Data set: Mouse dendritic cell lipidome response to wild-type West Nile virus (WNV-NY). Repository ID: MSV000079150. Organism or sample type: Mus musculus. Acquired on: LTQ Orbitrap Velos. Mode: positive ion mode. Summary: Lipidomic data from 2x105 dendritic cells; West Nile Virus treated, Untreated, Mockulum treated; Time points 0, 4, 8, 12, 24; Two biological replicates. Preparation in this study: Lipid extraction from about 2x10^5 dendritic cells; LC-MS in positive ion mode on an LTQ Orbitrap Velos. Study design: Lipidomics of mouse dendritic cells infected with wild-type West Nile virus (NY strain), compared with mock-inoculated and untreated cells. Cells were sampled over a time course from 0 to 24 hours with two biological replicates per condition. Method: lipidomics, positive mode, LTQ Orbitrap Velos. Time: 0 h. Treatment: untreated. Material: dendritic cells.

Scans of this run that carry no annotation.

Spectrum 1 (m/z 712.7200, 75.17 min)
# LARGE (40-100%)
495.3218	509.6234	537.5660	694.7554	695.7212
# MEDIUM (10-40%)
456.5587	460.4323	462.2188	467.5404	480.5743	523.6732	600.6029	652.5127	684.5704

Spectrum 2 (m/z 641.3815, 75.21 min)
# LARGE (40-100%)
92.0101	95.0866	99.0092	109.1020	195.0363	355.9640	365.8810
# MEDIUM (10-40%)
102.0676	140.8811	324.3846

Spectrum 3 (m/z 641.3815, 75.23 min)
# LARGE (40-100%)
585.3369	623.6671	624.4239
# MEDIUM (10-40%)
195.0134	267.2659	283.2184	389.2771	582.4899	584.3428	605.1734	613.5770
# SMALL (0-10%)
452.4900	479.5806	580.9472

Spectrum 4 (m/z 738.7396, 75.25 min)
# LARGE (40-100%)
311.3546	423.5182	451.4588	465.5129	479.5804	720.8153	721.7581
# MEDIUM (10-40%)
269.3190	297.2184	325.3288	367.4000	395.4523	437.4955	521.4972

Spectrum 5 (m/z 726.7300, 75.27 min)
# LARGE (40-100%)
311.3398	312.3366	340.3609	424.5110	480.5585	481.5290	509.6621	708.6844	709.6774
# MEDIUM (10-40%)
284.3010	285.2786	339.2834	467.5163	508.5427

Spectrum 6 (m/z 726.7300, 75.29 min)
# LARGE (40-100%)
283.2885	312.2704	424.4385	452.5299	453.5396	480.5770	495.4145	509.5059	708.7554
# MEDIUM (10-40%)
270.2999	284.2463	311.3618	327.2043	709.5321

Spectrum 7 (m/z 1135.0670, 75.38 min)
# LARGE (40-100%)
833.7864	861.8323
# MEDIUM (10-40%)
889.7904

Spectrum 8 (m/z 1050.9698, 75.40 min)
# LARGE (40-100%)
451.5347	479.5789	609.6110	637.6312	665.6477	679.6710	763.7974	777.8959	819.9169	833.8359	861.9333	875.9434	1032.7767	1033.5306

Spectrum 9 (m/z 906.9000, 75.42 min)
# LARGE (40-100%)
604.6528	605.6089	606.5824	607.6614
# MEDIUM (10-40%)
578.5519	579.6121	633.5840	889.1335	889.9766
# SMALL (0-10%)
507.7108	549.5897	577.8005	603.6136	653.1160

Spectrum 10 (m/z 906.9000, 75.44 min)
# LARGE (40-100%)
605.5813	606.6035	607.6464
# MEDIUM (10-40%)
579.7128	604.6278	632.7872	633.6917	889.8763
# SMALL (0-10%)
577.6185	578.5748	603.6492	635.7115	650.5536	889.1606

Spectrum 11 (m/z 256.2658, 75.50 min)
# LARGE (40-100%)
238.2423	239.0950
# MEDIUM (10-40%)
88.0793	142.1804	180.0249	182.0927	196.2112	197.0540	198.1105	200.1500	210.1252	220.0635	224.2546
# SMALL (0-10%)
165.0654

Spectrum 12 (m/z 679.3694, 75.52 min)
# LARGE (40-100%)
661.4289	662.4005
# MEDIUM (10-40%)
295.2894	381.2769	409.2337	419.3982	423.3118	437.5252	460.6647	559.3983	623.5733	643.5813	669.8703	670.9906

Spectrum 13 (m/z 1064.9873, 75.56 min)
# LARGE (40-100%)
423.5008	451.5181	623.5720	651.5958	679.6396	735.7815	749.8223	777.8344	791.8204	805.8083	819.9130	847.7625	861.9951	875.9060

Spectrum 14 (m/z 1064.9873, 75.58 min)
# LARGE (40-100%)
423.3849	479.5070	623.6168	651.5586	679.6534	777.7948	791.7278	805.9139	819.7727	847.8950	861.8903	875.9645	889.9623	1047.1964

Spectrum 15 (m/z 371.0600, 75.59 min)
# LARGE (40-100%)
195.0376
# MEDIUM (10-40%)
116.9689	310.9990	329.0097
# SMALL (0-10%)
268.9519	353.0464	371.0569

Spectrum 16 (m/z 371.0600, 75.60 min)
# LARGE (40-100%)
259.1588	328.9910
# MEDIUM (10-40%)
128.9689	147.1062	194.9722	241.1391	353.1455	355.0611
# SMALL (0-10%)
215.2690	244.2296	258.2190	260.2874	294.9741	311.0269

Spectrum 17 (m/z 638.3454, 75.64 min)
# LARGE (40-100%)
582.2507
# MEDIUM (10-40%)
526.1875	581.2473
# SMALL (0-10%)
337.0255	393.0894	394.0930	525.1841

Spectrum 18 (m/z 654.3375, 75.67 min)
# LARGE (40-100%)
95.0860	132.8301	175.1410	197.0451	231.7780	267.2198	285.7419	303.8416	358.0823	414.0393	522.4671

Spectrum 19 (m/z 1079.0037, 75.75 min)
# LARGE (40-100%)
423.5099	637.5829	665.6833	693.6880	721.6957	735.8077	777.7378	791.8290	805.9064	819.8652	834.0327	847.8887
# MEDIUM (10-40%)
861.9650	903.9886

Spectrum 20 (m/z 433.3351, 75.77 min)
# LARGE (40-100%)
127.1633	141.0358	275.1461	289.2088	321.0038
# MEDIUM (10-40%)
149.0412	293.2134	307.2449	322.9942	377.1878	415.4400	416.3403
# SMALL (0-10%)
319.0505	345.0721

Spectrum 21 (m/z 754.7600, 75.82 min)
# LARGE (40-100%)
311.2312	312.3398	340.4044	368.3686	425.4760	453.5051	480.4998	481.5392	495.4679	508.6062	509.5134	737.6665
# MEDIUM (10-40%)
339.3477	736.7257

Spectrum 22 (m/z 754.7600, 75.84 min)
# LARGE (40-100%)
311.2461	312.2562	340.3914	368.3735	424.4868	452.4758	453.3848	480.4918	481.5349	495.5852	508.5169	509.5737	736.7150	737.6696

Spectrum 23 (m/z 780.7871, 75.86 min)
# LARGE (40-100%)
311.3076	339.3436	367.3749	423.3941	451.4957	479.4689	507.4873	509.5142	535.4884	763.7373
# MEDIUM (10-40%)
493.5451	521.3816	549.5937	762.5675

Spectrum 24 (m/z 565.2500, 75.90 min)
# LARGE (40-100%)
279.1165	282.2812	299.3082	309.3290	310.3127	327.3392	509.1891	565.2520
# MEDIUM (10-40%)
215.1448	223.0534	271.2077	281.2976	335.1797	453.1263

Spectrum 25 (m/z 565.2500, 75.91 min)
# LARGE (40-100%)
509.2097
# MEDIUM (10-40%)
281.2882	309.3271	335.1816
# SMALL (0-10%)
215.1532	241.1777	271.2141	279.0981	299.3024	327.3546	453.1513	547.5967

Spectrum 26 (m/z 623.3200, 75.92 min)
# LARGE (40-100%)
623.3218
# MEDIUM (10-40%)
433.1574	434.1604	435.1631
# SMALL (0-10%)
147.1180	148.1212	189.1648	190.1681	244.9992	295.1124	296.1145	321.0302	377.0943	378.0970

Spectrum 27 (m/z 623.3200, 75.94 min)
# LARGE (40-100%)
417.1848	567.3318
# MEDIUM (10-40%)
361.1390	433.1514	434.1974	510.3022	511.2703	566.3696
# SMALL (0-10%)
271.1643	272.2321	336.1767	337.1866	435.2350	509.3585

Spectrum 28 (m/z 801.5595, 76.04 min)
# LARGE (40-100%)
219.1143
# MEDIUM (10-40%)
783.9504	784.5952
# SMALL (0-10%)
203.1016	560.0642	728.5629	782.7933

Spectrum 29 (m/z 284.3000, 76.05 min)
# LARGE (40-100%)
249.2249	267.2425
# MEDIUM (10-40%)
248.2899	266.3191
# SMALL (0-10%)
111.1298	158.1788	183.2314	214.1554	242.1035	256.3019	268.1069

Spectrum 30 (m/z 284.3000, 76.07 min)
# LARGE (40-100%)
249.2434	267.2719
# MEDIUM (10-40%)
247.2306	266.2458
# SMALL (0-10%)
142.1884	151.1348	165.2104	185.2295	228.2026	265.2634

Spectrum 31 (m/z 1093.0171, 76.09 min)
# LARGE (40-100%)
423.4067	451.5310	479.5809	507.6166	623.6093	651.6238	679.7739	707.7466	735.7301	763.8253	819.7783	833.9130	847.8224	904.0106

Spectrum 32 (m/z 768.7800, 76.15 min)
# LARGE (40-100%)
298.2962	326.2952	452.5394	467.5580	480.5797	508.5689	509.5630	523.6058	627.5952	750.9043	768.7886
# MEDIUM (10-40%)
355.4267	424.5178	537.7899

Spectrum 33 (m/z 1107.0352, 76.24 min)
# LARGE (40-100%)
451.4680	693.6569	721.7084	805.8544	833.7701	861.9016
# MEDIUM (10-40%)
423.4522	479.5872	791.7794	819.8390	847.8235	875.7510	903.9712	917.9635

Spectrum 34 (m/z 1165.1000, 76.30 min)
# LARGE (40-100%)
862.8623	863.8704	891.8757
# MEDIUM (10-40%)
861.9783	890.8810
# SMALL (0-10%)
889.8848	920.0242	1147.2946

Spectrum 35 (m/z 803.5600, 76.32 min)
# LARGE (40-100%)
219.1682	220.2256	730.6138	785.8867	786.6466
# MEDIUM (10-40%)
221.2310	423.5102	784.7214
# SMALL (0-10%)
435.8227	562.5205	674.2177	729.2877	743.4771	750.5273

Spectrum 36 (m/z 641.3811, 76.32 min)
# LARGE (40-100%)
101.8862	195.0405	228.0667	262.0916	288.8249	296.1362	354.2633	358.3030	367.3661	401.2522

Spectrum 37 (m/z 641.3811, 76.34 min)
# LARGE (40-100%)
195.0598	623.6362	624.4741
# MEDIUM (10-40%)
267.2357	283.2878	386.2426	449.4086	459.4329	553.2902	583.6250	585.3200	591.9000	606.7047	622.6096

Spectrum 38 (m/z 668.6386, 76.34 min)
# LARGE (40-100%)
124.9850	137.0673	148.9399	187.1739	193.1795	279.8876	397.7045	564.4223

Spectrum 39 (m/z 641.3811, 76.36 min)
# LARGE (40-100%)
194.9596	623.4965	624.3964
# MEDIUM (10-40%)
283.1621	344.1738	353.3540	373.4096	389.3093	480.7504	502.4994	566.2837	579.5715	583.6656	585.6012

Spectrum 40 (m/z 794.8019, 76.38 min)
# LARGE (40-100%)
353.4261	381.4040	409.4941	423.4876	451.4495	479.5300	521.6750	523.5024	535.6638
# MEDIUM (10-40%)
325.3937	437.5025	465.4876	549.6794	777.7831

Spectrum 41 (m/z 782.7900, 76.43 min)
# LARGE (40-100%)
368.4400	396.4566	452.4449	480.5520	481.5745	508.5380	509.6010	523.5101	537.5862
# MEDIUM (10-40%)
312.3388	340.3740	425.4168	453.4936	507.5671

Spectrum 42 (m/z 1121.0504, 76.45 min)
# LARGE (40-100%)
423.4307	451.4659	479.5258	679.7397	707.7126	735.8231	749.8418	791.6477	819.8346	833.8344	847.8606	875.8868	889.8885	903.7776

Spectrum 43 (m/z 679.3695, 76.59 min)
# LARGE (40-100%)
661.6461	662.5009
# MEDIUM (10-40%)
437.7822	605.4630	618.6021	623.4489
# SMALL (0-10%)
371.4043	451.3919	493.2544	576.5828	595.4863	619.6046	635.5499	643.7371

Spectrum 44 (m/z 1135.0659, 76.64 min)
# LARGE (40-100%)
833.8242	861.9033	889.9154
# MEDIUM (10-40%)
423.5016	451.4535	479.4829	693.7246	721.7889	749.7018	777.7579	805.8191	819.9344	847.8751	875.8274

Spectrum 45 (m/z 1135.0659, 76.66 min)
# LARGE (40-100%)
833.8326	861.8604
# MEDIUM (10-40%)
423.5153	479.4998	693.7063	721.6571	735.8694	749.7061	763.6808	777.6934	805.7476	819.7296	875.9443	890.0328

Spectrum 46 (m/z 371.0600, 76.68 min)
# LARGE (40-100%)
259.1868	328.9917	355.1611
# MEDIUM (10-40%)
128.9645	147.0886	194.9814	241.1133	353.1159
# SMALL (0-10%)
161.1802	216.2077	260.2632	274.3321	294.9805	311.0845

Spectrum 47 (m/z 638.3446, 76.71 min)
# LARGE (40-100%)
582.2505
# MEDIUM (10-40%)
526.1872	581.2466
# SMALL (0-10%)
337.0254	393.0892	394.0926	525.1827

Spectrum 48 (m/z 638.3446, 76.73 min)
# LARGE (40-100%)
582.2972
# MEDIUM (10-40%)
581.3138	621.3490
# SMALL (0-10%)
583.3068

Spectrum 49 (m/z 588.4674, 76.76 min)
# LARGE (40-100%)
142.1229	189.1722	313.8410	500.3357	559.2769

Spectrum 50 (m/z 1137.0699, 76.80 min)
# LARGE (40-100%)
750.8459	835.9222	863.8846	1119.1431
# MEDIUM (10-40%)
466.5608	479.5541	751.7180	792.9115	806.8916	834.8541	862.9194	891.0100	892.0607	962.1923

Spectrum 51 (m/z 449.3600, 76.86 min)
# LARGE (40-100%)
141.0734	142.1533	290.1582	291.2057	431.4727
# MEDIUM (10-40%)
143.1512	289.1714	308.2300	309.2221	393.1381	432.3713
# SMALL (0-10%)
307.2368	389.3521	430.8420

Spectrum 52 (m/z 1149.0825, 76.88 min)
# LARGE (40-100%)
423.4202	451.4621	479.5696	735.5223	763.8431	791.8000	833.9413	847.8662	861.8936	876.0067	903.9808
# MEDIUM (10-40%)
707.6434	749.8517	805.8972

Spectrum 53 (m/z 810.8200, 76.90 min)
# LARGE (40-100%)
424.4595	452.4892	480.5744	537.5477
# MEDIUM (10-40%)
367.3773	368.4272	395.4781	423.4654	451.5131	453.5068	481.5704	494.5771	508.5522	551.6378

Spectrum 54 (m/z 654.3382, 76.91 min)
# LARGE (40-100%)
123.0285	171.9972	202.2519	389.4211	398.1325	416.9955	563.8741	575.0616	647.8922

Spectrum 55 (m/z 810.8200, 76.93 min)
# LARGE (40-100%)
368.4073	396.4012	423.4177	424.4551	425.4576	452.4543	453.4956	480.5072	481.5219	508.5360	537.5192
# MEDIUM (10-40%)
451.4670	509.6025	523.5911

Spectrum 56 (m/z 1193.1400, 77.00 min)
# LARGE (40-100%)
890.9235	891.9187
# MEDIUM (10-40%)
918.9871	919.9281
# SMALL (0-10%)
889.9352	918.1030

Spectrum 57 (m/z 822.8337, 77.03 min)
# LARGE (40-100%)
381.4261	409.4254	423.4476	437.4828	451.4828	479.5108	507.5661	549.6187
# MEDIUM (10-40%)
395.4430	493.5820	521.6214	535.6689	551.6295	563.6244

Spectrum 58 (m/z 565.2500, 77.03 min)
# LARGE (40-100%)
281.2972	282.2812	299.3081	309.3288	310.3125	327.3393	509.1885	565.2523
# MEDIUM (10-40%)
215.1444	271.2079	279.1163	335.1794	453.1263
# SMALL (0-10%)
223.0529

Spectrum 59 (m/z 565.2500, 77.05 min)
# LARGE (40-100%)
281.2942	309.3395	509.2077
# MEDIUM (10-40%)
271.3086	282.2665	299.3344	327.3965	335.2010	547.6324
# SMALL (0-10%)
279.2038	453.2523	509.8890	548.6212

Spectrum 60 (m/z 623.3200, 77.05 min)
# LARGE (40-100%)
434.1604	435.1631	623.3215
# MEDIUM (10-40%)
147.1180	148.1214	244.9992	378.0984	433.1569
# SMALL (0-10%)
117.0108	223.0538	239.0486	246.0016	321.0304	377.0940

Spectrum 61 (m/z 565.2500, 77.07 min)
# LARGE (40-100%)
281.2775	309.3339	509.2291
# MEDIUM (10-40%)
282.2560	299.2734	310.2772	327.3418	335.1028	547.4099
# SMALL (0-10%)
271.2970	279.0480	453.1519	510.6133	548.2880

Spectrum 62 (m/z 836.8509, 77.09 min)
# LARGE (40-100%)
395.4839	423.4881	479.5601	507.6019
# MEDIUM (10-40%)
339.3548	367.4508	381.4326	521.6378	535.5916	537.6290	549.6484	563.7050	565.5406	577.7319

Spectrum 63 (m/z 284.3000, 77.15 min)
# LARGE (40-100%)
249.2635	267.2255
# MEDIUM (10-40%)
248.2619	266.2097
# SMALL (0-10%)
116.0303	136.0524	158.1453	185.1231	200.1896	224.1106	256.2705

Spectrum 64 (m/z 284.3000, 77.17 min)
# LARGE (40-100%)
249.2437	267.2774
# MEDIUM (10-40%)
266.2957
# SMALL (0-10%)
247.2380

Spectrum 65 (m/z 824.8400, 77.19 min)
# LARGE (40-100%)
382.4574	438.4818	452.4829	453.5211	480.5564	508.6119	551.5797
# MEDIUM (10-40%)
353.3447	409.5007	410.4973	424.4890	451.4923	479.5166	537.6180

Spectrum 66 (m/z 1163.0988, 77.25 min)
# LARGE (40-100%)
861.9199	889.8312
# MEDIUM (10-40%)
423.4780	451.5302	721.6754	749.7014	777.6838	805.7738
# SMALL (0-10%)
395.4631	479.5200	693.6536	791.8439	833.8872	917.9797

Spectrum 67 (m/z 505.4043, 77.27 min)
# LARGE (40-100%)
487.4388	488.3252
# MEDIUM (10-40%)
323.3997	449.3656	463.4652	478.3743
# SMALL (0-10%)
191.2249	227.1574	249.1879	459.3630	462.3123	469.4598	470.3732	489.1307

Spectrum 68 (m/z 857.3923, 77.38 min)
# LARGE (40-100%)
839.0474	839.9430
# MEDIUM (10-40%)
194.9568	479.5622	480.5771	507.5796	793.7808	822.0474	841.2024
# SMALL (0-10%)
353.3403	575.5476	798.0129	812.8757	820.9042

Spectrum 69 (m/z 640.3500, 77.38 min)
# LARGE (40-100%)
584.2532
# MEDIUM (10-40%)
90.9270	174.1922	262.8430	346.8372	407.0962	520.8644	532.8645	583.2592	630.6639

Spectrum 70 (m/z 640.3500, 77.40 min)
# LARGE (40-100%)
584.2955	621.8565	622.7468	623.5463
# MEDIUM (10-40%)
297.3525	317.2618	318.1944	495.4414	513.3439	527.5534	581.1954	583.3057	595.5538	605.6808

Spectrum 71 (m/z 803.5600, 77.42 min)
# LARGE (40-100%)
219.1723	220.1055	785.6991	786.5834
# MEDIUM (10-40%)
729.8859
# SMALL (0-10%)
221.1962	283.2360	456.4610	507.5372	710.3881	730.5099	743.0542	757.8020	767.0323

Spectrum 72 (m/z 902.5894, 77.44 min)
# LARGE (40-100%)
603.6833	717.7823	884.8567
# MEDIUM (10-40%)
221.0601	315.1863	411.3585	435.6877	513.3840	606.5707	657.8320	804.7543	812.8748	815.9563	843.0532

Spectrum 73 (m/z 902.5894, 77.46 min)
# LARGE (40-100%)
603.6493	631.7568	667.1427	857.7549	884.7756	885.9547
# MEDIUM (10-40%)
417.4755	491.2318	649.2881	650.5128	730.4219	830.7606	861.3217	868.1270

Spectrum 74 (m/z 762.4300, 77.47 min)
# LARGE (40-100%)
142.1237
# MEDIUM (10-40%)
184.0748

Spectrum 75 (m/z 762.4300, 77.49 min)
# LARGE (40-100%)
745.7891
# MEDIUM (10-40%)
509.2735	621.4011	744.7073
# SMALL (0-10%)
175.0092	233.1076	326.2771	378.6575	431.0960	433.1212	505.8883	507.1606	650.4851	663.8190

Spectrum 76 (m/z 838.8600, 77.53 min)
# LARGE (40-100%)
423.3766	424.3948	452.4636	453.4702	481.5797
# MEDIUM (10-40%)
368.3779	396.3807	425.4306	451.4839	479.6747	507.6069	508.5798	509.6050	565.7268

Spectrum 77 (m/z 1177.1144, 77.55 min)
# LARGE (40-100%)
507.6623	735.7307	763.7291	791.8215	805.8778	875.8666	889.9689	903.9684
# MEDIUM (10-40%)
395.3365	707.7476	819.7700	833.9056	847.9618	931.8735

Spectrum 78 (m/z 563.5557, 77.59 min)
# LARGE (40-100%)
282.2414	509.5356
# MEDIUM (10-40%)
237.1417	285.2524	293.2038	307.2398	489.5686	503.4595	507.5580	527.6544	545.4341	547.0323
# SMALL (0-10%)
241.2030	491.5695

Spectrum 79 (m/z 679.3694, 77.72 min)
# LARGE (40-100%)
661.6154	662.5933
# MEDIUM (10-40%)
209.2321	395.4230	416.3263	497.2151	519.5755	533.4939	543.9406	547.7261	567.4953	568.8293	623.6903	660.0854

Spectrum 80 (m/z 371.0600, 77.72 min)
# LARGE (40-100%)
195.0376
# MEDIUM (10-40%)
116.9689	329.0097
# SMALL (0-10%)
268.9519	310.9990	353.0465	371.0566

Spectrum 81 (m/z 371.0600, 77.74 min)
# LARGE (40-100%)
259.2004	329.0191	355.1170
# MEDIUM (10-40%)
129.0095	147.0681	195.0235	241.0935	295.0038	353.2343
# SMALL (0-10%)
111.0611	161.0649	177.1797	237.1604	311.0362

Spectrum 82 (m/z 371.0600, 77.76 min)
# LARGE (40-100%)
259.1393	328.9982	355.0624
# MEDIUM (10-40%)
129.0631	147.0252	195.0245	241.1158	353.2087
# SMALL (0-10%)
111.0594	288.3119	295.0501	311.1071

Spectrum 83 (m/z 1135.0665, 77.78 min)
# LARGE (40-100%)
833.8441	861.8074
# MEDIUM (10-40%)
889.8964
# SMALL (0-10%)
749.7180	890.5627	1117.2338

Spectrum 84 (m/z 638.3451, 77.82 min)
# LARGE (40-100%)
582.2501
# MEDIUM (10-40%)
526.1870	581.2466
# SMALL (0-10%)
337.0256	393.0896	394.0925	525.1837

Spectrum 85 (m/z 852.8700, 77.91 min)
# LARGE (40-100%)
410.4482	466.5671	467.5325	480.6532	495.6512	508.5544	509.6952	522.5889	536.7164	537.6380	551.6606	579.6819
# MEDIUM (10-40%)
507.6836	523.7249

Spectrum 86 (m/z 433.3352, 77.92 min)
# LARGE (40-100%)
98.9850	149.0245
# MEDIUM (10-40%)
147.1178	210.9515	244.9995	377.0937
# SMALL (0-10%)
95.0834	124.0086	166.9722	208.9559	321.0331	321.9123	334.0490

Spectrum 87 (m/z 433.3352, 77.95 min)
# LARGE (40-100%)
85.0607	127.1244	141.1700	275.2062	289.2261
# MEDIUM (10-40%)
99.1294	149.0564	293.2505	307.1584	320.9381	322.9154	377.1911	415.3956	416.4381

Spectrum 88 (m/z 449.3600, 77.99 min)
# LARGE (40-100%)
141.1157	142.1094	289.2281	290.1897	291.1460	308.2663	309.2227	431.3906
# MEDIUM (10-40%)
143.1899	149.0163	307.2755	389.1610	393.2829	432.2859

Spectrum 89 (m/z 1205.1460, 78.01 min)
# LARGE (40-100%)
423.4164	479.5440	763.7792	791.8767	819.9182	889.9910	903.9752	918.0004
# MEDIUM (10-40%)
451.5278	507.6786	735.6609	847.8805	931.9128	946.0582

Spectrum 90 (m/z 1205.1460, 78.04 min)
# LARGE (40-100%)
451.4655	735.7422	791.7522	819.9125	903.9213	917.9799
# MEDIUM (10-40%)
395.4788	423.5122	479.4443	493.5791	749.8568	763.8632	847.8145	861.8463

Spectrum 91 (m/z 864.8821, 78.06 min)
# LARGE (40-100%)
423.4942	451.5511	479.5473	507.5449
# MEDIUM (10-40%)
367.2734	395.4279	535.7027	565.7446	847.9053
# SMALL (0-10%)
409.4485	465.5385	577.6097	605.6857	846.6848
